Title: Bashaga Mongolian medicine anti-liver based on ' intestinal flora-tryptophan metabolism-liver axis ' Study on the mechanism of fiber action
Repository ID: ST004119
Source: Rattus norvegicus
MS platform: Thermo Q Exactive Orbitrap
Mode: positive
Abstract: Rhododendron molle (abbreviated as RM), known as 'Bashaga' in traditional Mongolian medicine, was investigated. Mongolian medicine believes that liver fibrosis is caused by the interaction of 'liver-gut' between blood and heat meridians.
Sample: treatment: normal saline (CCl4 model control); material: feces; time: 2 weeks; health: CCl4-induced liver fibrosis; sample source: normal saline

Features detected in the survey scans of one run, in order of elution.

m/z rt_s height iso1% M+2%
482.399 553 4.5e6 - -
175.148 553 3.8e6 - -
215.180 553 3.7e6 - -
245.190 553 3.7e6 18 -
195.175 553 3.5e6 11 -
201.164 553 3.4e6 - -
229.195 553 3.4e6 - -
191.180 553 3.4e6 - -
411.362 553 3.4e6 30 -
149.133 553 3.2e6 - -
365.320 553 3.1e6 - -
205.159 553 3.0e6 - -
133.101 553 2.8e6 - -
161.133 553 2.6e6 - -
163.148 553 2.5e6 - -
147.117 553 2.3e6 - -
591.317 553 2.2e6 - -
315.268 553 2.2e6 - -
187.148 553 2.1e6 - -
688.520 558 6.5e6 38 10
124.087 560 7.4e6 5 -
644.494 560 5.0e6 36 9
317.269 560 2.2e6 - -
600.468 562 6.9e6 31 6
556.442 566 5.8e6 30 7
293.248 566 4.6e6 21 -
455.352 566 3.4e6 33 -
269.248 566 3.2e6 - -
512.416 568 5.5e6 28 -
468.390 570 3.4e6 27 -
300.290 572 3.1e7 21 -
355.284 574 4.9e7 23 -
263.237 574 4.8e7 19 -
337.274 574 4.8e7 21 -
245.227 574 1.7e7 19 -
226.619 574 4.7e6 - -
407.316 574 4.0e6 - -
247.132 574 3.5e6 - -
570.422 574 2.3e6 30 -
225.619 574 2.1e6 - -
512.504 578 3.4e6 37 -
526.395 578 3.0e6 21 -
439.357 581 3.0e8 33 5
421.347 581 8.9e7 32 -
245.190 581 9.1e6 19 -
381.315 581 8.9e6 26 -
219.174 581 8.2e6 16 -
409.347 581 5.4e6 30 -
207.174 581 5.1e6 - -
457.368 581 4.5e6 - -
313.253 581 4.1e6 - -
203.180 581 4.0e6 - -
403.336 581 3.4e6 31 -
201.164 581 3.1e6 - -
480.384 581 2.9e6 - -
273.221 581 2.7e6 - -
189.164 581 2.4e6 - -
195.175 581 2.4e6 - -
479.313 581 2.3e6 35 -
205.159 581 2.2e6 - -
506.393 583 6.6e6 - -
484.411 583 3.5e6 - -
482.369 583 3.0e6 33 -
335.152 583 2.1e6 - -
279.232 585 3.3e6 17 -
263.237 587 1.2e7 - -
313.274 587 1.1e7 22 -
281.248 587 7.9e6 20 -
124.087 587 6.5e6 - -
438.343 587 3.6e6 - -
429.373 587 2.1e6 29 -
309.243 591 8.4e6 19 -
331.224 591 4.8e6 19 -
277.216 591 2.8e6 17 -
326.305 593 2.1e7 20 -
394.317 593 2.8e6 23 -
295.263 598 1.8e7 19 -
112.018 598 1.1e7 - -
245.226 598 3.3e6 - -
329.248 604 3.6e6 - -
256.264 608 3.1e6 - -
375.326 610 8.3e6 24 -
132.531 610 4.5e6 - -
393.336 610 3.8e6 23 -
112.018 612 2.0e7 - -
448.295 612 3.8e6 29 -
338.342 612 2.9e6 28 -
423.362 614 4.0e7 30 5
567.404 614 1.0e7 41 -
441.373 614 8.8e6 32 -
156.991 614 3.1e6 - -
405.352 614 2.9e6 - -
313.274 614 2.7e6 - -
217.195 614 2.3e6 - -
181.015 617 7.2e6 8 40
111.522 617 4.4e6 - -
111.021 619 5.3e7 - -
131.534 619 1.2e7 - -
113.017 619 3.3e6 - -
305.247 619 2.5e6 27 -
186.981 621 2.2e6 - -
391.321 621 2.2e6 - -
139.988 623 3.1e7 4 41
132.531 623 4.8e6 - -
207.018 623 4.1e6 9 37
411.362 623 2.2e6 33 -
110.020 625 5.6e7 1 -
182.985 625 7.6e6 5 -
110.522 625 4.5e6 - -
109.023 625 3.4e6 - -
154.990 629 2.6e7 2 -
357.300 629 1.4e7 23 -
339.289 629 1.3e7 21 -
265.253 629 9.0e6 20 -
169.977 629 6.2e6 5 -
113.964 629 5.7e6 - -
205.017 629 5.4e6 - -
337.167 629 5.3e6 - -
138.995 629 2.9e6 - -
339.163 629 2.3e6 - -
124.087 632 2.7e7 5 -
521.385 632 2.2e6 57 -
311.258 634 6.6e6 19 -
184.986 634 5.2e6 - -
499.340 634 4.7e6 41 -
499.372 634 3.5e6 56 -
279.232 634 3.4e6 21 -
497.361 634 2.4e6 36 -
477.359 636 5.4e6 58 -
270.279 636 4.0e6 - -
501.298 636 4.0e6 - -
479.836 636 3.7e6 53 -
369.298 636 2.3e6 - -
621.470 638 6.1e6 35 -
457.823 638 4.4e6 49 -
455.346 638 4.3e6 54 -
144.982 638 4.2e6 - -
892.657 638 4.0e6 45 -
848.630 640 6.2e6 46 17
163.991 640 2.4e6 - -
444.165 640 2.3e6 23 25
435.810 640 2.1e6 47 -
283.263 642 3.3e6 - -
315.289 642 2.7e6 - -
297.279 644 9.9e7 20 2
265.253 644 2.1e7 18 -
336.290 644 1.5e7 21 -
804.604 644 7.7e6 38 12
247.242 644 7.4e6 - -
809.559 644 2.6e6 48 -
760.578 646 1.2e7 43 13
765.532 646 3.2e6 - -
584.401 646 2.3e6 - -
716.551 649 1.3e7 39 9
591.460 649 6.9e6 37 -
569.478 649 4.6e6 37 -
564.865 649 2.6e6 - -
721.506 649 2.5e6 51 -
540.375 651 2.6e6 - -
672.525 653 1.0e7 38 9
520.839 653 3.4e6 - -
518.362 653 3.3e6 - -
677.480 653 2.7e6 32 -
628.499 655 1.2e7 38 9
273.258 655 3.4e6 - -
641.434 655 3.4e6 72 -
633.454 655 3.1e6 - -
643.912 655 2.1e6 74 -
584.473 657 9.4e6 35 -
313.274 657 6.6e6 - -
335.256 657 4.8e6 - -
619.421 657 4.4e6 59 -
299.258 657 3.1e6 - -
621.899 657 3.0e6 24 -
589.428 657 2.9e6 - -
886.610 657 2.3e6 - -
930.636 657 2.2e6 59 -
411.362 659 3.3e7 32 -
328.321 659 1.3e7 22 -
393.352 659 6.7e6 28 -
540.447 659 6.4e6 33 -
597.408 659 6.1e6 57 -
599.886 659 3.7e6 59 -
842.583 659 2.5e6 - -
575.395 661 7.2e6 60 -
577.873 661 6.1e6 63 -
496.421 661 3.9e6 35 -
501.376 661 2.5e6 - -
452.395 661 2.5e6 - -
457.350 661 2.4e6 - -
798.557 661 2.4e6 - -
553.382 663 7.2e6 57 -
555.860 663 6.2e6 64 -
558.338 663 2.5e6 62 -
536.325 663 2.4e6 57 -
124.087 666 2.7e7 6 -
531.369 666 5.6e6 61 -
533.847 666 5.6e6 66 -
511.834 666 4.8e6 51 -
308.295 666 4.0e6 27 -
